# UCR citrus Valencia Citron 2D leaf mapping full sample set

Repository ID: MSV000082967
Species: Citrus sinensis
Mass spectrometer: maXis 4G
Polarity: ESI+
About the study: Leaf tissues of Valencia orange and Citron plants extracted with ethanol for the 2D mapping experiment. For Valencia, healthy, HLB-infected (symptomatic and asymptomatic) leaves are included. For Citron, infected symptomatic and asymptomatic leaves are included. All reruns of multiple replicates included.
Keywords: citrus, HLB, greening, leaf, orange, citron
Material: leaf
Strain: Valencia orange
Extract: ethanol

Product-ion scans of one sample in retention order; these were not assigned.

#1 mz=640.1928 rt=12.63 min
strong (>30%): 355.068 356.068
medium (5-30%): 149.042 239.089 266.996 285.011 286.009 299.060 357.063 418.990

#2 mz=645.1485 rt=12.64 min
strong (>30%): 645.148
medium (5-30%): 285.004 287.000 299.061 355.067 356.073 357.071 617.103 643.193
weak (<5%): 359.068

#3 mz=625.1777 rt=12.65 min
strong (>30%): 625.172
medium (5-30%): 76.047 193.988 249.991 270.970 281.048 299.050 595.135 597.167 621.989

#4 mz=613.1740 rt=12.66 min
strong (>30%): 613.177
medium (5-30%): 169.034 225.043 226.037 611.382
weak (<5%): 82.944 209.033 241.083 278.108 610.183

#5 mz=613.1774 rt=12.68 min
strong (>30%): 613.172
medium (5-30%): 227.039 270.996 278.111 279.107 372.108 610.400 611.167 611.230 611.464

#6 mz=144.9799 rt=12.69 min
strong (>30%): 121.964
medium (5-30%): 123.964 131.959 144.980

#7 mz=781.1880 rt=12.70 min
strong (>30%): 781.182
medium (5-30%): 223.063 299.068 356.069 371.104 372.101 653.488 777.542 779.486
weak (<5%): 164.944

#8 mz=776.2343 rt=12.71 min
strong (>30%): 167.055 223.065 225.042 285.006 299.059 355.070 356.073 359.030 371.101
medium (5-30%): 267.007

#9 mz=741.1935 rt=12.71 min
strong (>30%): 239.094 281.049 299.060 429.086
medium (5-30%): 283.033 300.059 344.984 355.070 359.027 503.110

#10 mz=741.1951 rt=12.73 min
strong (>30%): 149.043 299.061 359.026 503.110
medium (5-30%): 167.053 239.094 281.049 300.060 355.069 429.087

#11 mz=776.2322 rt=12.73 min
strong (>30%): 223.062 225.042 266.996 285.011 299.061 355.071 359.028 371.100 445.118
medium (5-30%): 281.050

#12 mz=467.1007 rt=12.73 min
strong (>30%): 467.101
weak (<5%): 149.041 177.053 179.107 227.035 237.067 239.085 248.982 298.091 376.111

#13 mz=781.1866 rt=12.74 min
strong (>30%): 781.186
medium (5-30%): 371.099 372.099 373.097
weak (<5%): 223.063 299.060 355.068 356.069 445.118 446.120

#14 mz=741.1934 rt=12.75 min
strong (>30%): 149.044 167.053 239.093 281.049 299.059 355.064 359.024 429.087 503.111
medium (5-30%): 300.061

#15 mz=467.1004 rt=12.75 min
strong (>30%): 467.103
weak (<5%): 150.994 208.083 282.107 295.118 348.971 361.022 363.980 401.782 447.108

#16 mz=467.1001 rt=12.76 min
strong (>30%): 467.102
medium (5-30%): 194.941 225.075 282.823 298.975 355.166 420.268 431.080
weak (<5%): 447.106 463.103

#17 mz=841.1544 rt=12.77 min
strong (>30%): 841.159
medium (5-30%): 126.099 149.042 299.062 345.974 393.235 581.099 783.193 837.698 839.182

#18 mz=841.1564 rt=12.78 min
strong (>30%): 841.153
medium (5-30%): 563.068 579.106 580.111 839.201
weak (<5%): 92.058 240.095 282.052 373.097 564.084

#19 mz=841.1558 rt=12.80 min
strong (>30%): 841.159
medium (5-30%): 357.062 579.105 839.150
weak (<5%): 177.116 225.045 297.081 371.110 372.103 580.116

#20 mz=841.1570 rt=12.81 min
strong (>30%): 841.158
medium (5-30%): 243.072 261.181 286.021 373.090 433.049 581.102 582.117 638.201 839.170

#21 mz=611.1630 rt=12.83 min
strong (>30%): 611.163
medium (5-30%): 505.108
weak (<5%): 207.029 281.051 285.029 295.105 299.065 353.849 355.073 608.266

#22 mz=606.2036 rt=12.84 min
strong (>30%): 167.054 209.025 225.041 227.048 275.105 299.060 355.101 504.102 589.175 606.200

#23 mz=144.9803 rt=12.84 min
strong (>30%): 121.964
medium (5-30%): 123.965 131.960 144.980

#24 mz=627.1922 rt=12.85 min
strong (>30%): 627.193
medium (5-30%): 226.042
weak (<5%): 224.070 225.040 227.042 284.816 292.008 299.082 357.058 625.164

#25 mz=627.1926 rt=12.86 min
strong (>30%): 627.194
medium (5-30%): 225.043 625.235
weak (<5%): 226.044 227.041 291.125 292.129 293.125 373.103 624.236

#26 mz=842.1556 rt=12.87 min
strong (>30%): 842.152
medium (5-30%): 167.049 239.090 242.107 351.245 372.103 378.141 418.998 776.918 840.171

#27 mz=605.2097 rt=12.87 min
strong (>30%): 207.030 225.042 226.039 291.126 371.096 429.082
medium (5-30%): 283.026 285.013 355.082 372.102

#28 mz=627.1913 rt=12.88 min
strong (>30%): 627.193
medium (5-30%): 625.226
weak (<5%): 190.898 225.043 226.040 227.032 291.117 293.120 373.101 625.261

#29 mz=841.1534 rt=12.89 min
strong (>30%): 841.153
medium (5-30%): 137.003 226.046 268.886 415.037 477.019 505.072 564.069 772.545 837.057

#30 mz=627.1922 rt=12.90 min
strong (>30%): 627.193
medium (5-30%): 190.903 227.044 299.064 358.078 625.229
weak (<5%): 216.001 226.037 268.983 505.098

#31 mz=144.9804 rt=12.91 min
strong (>30%): 121.964
medium (5-30%): 123.964 131.960 144.980

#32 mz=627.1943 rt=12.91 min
strong (>30%): 627.195
medium (5-30%): 225.047
weak (<5%): 152.022 189.156 299.064 300.085 302.055 302.154 373.097 505.100

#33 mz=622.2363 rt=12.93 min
strong (>30%): 225.041 299.059 371.095 415.040 503.106 504.101 622.245
medium (5-30%): 300.055 301.058 355.071

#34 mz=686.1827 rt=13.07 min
strong (>30%): 223.062 225.043 281.052 283.029 297.081 299.059 355.073 371.099 683.222 686.186

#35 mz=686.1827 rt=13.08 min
strong (>30%): 223.064 225.042 285.007 297.080 299.062 355.068 371.099 686.184
medium (5-30%): 356.070 429.090

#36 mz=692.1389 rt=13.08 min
strong (>30%): 692.136
medium (5-30%): 223.059 225.040 226.043 227.039 299.061 301.050 355.071 357.066 689.181

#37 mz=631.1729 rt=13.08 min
strong (>30%): 631.173
medium (5-30%): 223.024 223.062 225.049 285.010 299.062 301.058 357.068 372.099 373.096

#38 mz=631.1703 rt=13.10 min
strong (>30%): 631.170
medium (5-30%): 224.064 227.040 299.058 300.059 356.069 357.066 371.102 372.104 373.097

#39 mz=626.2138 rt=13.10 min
strong (>30%): 223.062 225.041 281.050 285.005 299.060 355.072 371.101 372.105 445.117
medium (5-30%): 373.095

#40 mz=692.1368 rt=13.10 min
strong (>30%): 692.135
medium (5-30%): 223.058 224.063 226.040 286.011 287.011 357.067 372.103 631.164 633.157

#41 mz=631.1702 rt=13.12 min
strong (>30%): 631.172
medium (5-30%): 223.061 225.052 299.064 301.058 355.068 361.021 372.104 373.095 447.122

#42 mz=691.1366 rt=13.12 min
strong (>30%): 691.138
medium (5-30%): 223.061 225.048 299.057 301.056 355.069 357.062 371.101 372.103 373.093

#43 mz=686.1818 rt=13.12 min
strong (>30%): 223.063 225.042 285.008 299.062 355.070 371.101 372.098
medium (5-30%): 207.033 281.050 373.093

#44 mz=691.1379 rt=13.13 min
strong (>30%): 691.138
medium (5-30%): 223.061 225.043 297.084 299.062 356.070 357.066 371.103 372.101 373.094

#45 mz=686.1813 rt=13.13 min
strong (>30%): 223.063 225.042 285.011 297.079 299.061 355.070 371.099 372.101
medium (5-30%): 266.998 281.049

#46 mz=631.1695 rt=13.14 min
strong (>30%): 631.173
medium (5-30%): 225.044 227.034 265.019 269.001 285.006 299.071 358.062 372.111 373.100

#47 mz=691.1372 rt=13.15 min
strong (>30%): 691.135
medium (5-30%): 223.062 225.041 299.062 300.061 356.069 357.065 371.099 372.104 373.098

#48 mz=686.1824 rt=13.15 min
strong (>30%): 223.062 225.041 281.050 285.006 297.081 299.062 300.059 355.069 356.072 371.100

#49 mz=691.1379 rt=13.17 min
strong (>30%): 691.135
medium (5-30%): 223.064 225.046 226.046 299.063 301.058 355.067 356.066 357.083 431.091

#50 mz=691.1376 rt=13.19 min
strong (>30%): 301.063 691.138
medium (5-30%): 190.900 216.000 225.040 226.039 227.036 371.100 372.098 431.085

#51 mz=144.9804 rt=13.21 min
strong (>30%): 121.965 144.980
medium (5-30%): 123.963 131.960

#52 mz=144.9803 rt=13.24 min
strong (>30%): 121.964 144.979
medium (5-30%): 123.964 131.960

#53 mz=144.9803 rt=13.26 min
strong (>30%): 121.964 144.979
medium (5-30%): 123.960 131.960

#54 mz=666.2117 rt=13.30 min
strong (>30%): 223.064 225.041 299.067 355.071 649.184 650.182 666.214
medium (5-30%): 207.033 226.043 633.151

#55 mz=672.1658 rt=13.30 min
strong (>30%): 672.164
medium (5-30%): 204.985 225.023 225.046 227.040 267.035 355.056 358.072 372.100 653.174

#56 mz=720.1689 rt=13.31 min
strong (>30%): 720.168
medium (5-30%): 170.044 179.099 233.174 359.027 361.026 424.940 430.086 431.086 693.144

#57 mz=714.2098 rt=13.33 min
strong (>30%): 429.086 430.093 431.093
medium (5-30%): 239.098 287.004 301.064 341.021 355.072 359.017 360.035

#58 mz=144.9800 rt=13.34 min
strong (>30%): 121.965
medium (5-30%): 123.961 131.959 144.980

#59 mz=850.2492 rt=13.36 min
strong (>30%): 225.043 281.049 285.008 299.062 355.070 356.066 359.022 371.100 445.121 446.120

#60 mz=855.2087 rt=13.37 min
strong (>30%): 855.208
medium (5-30%): 285.010 299.061 355.069 356.070 357.067 371.100 372.102 373.099 445.123
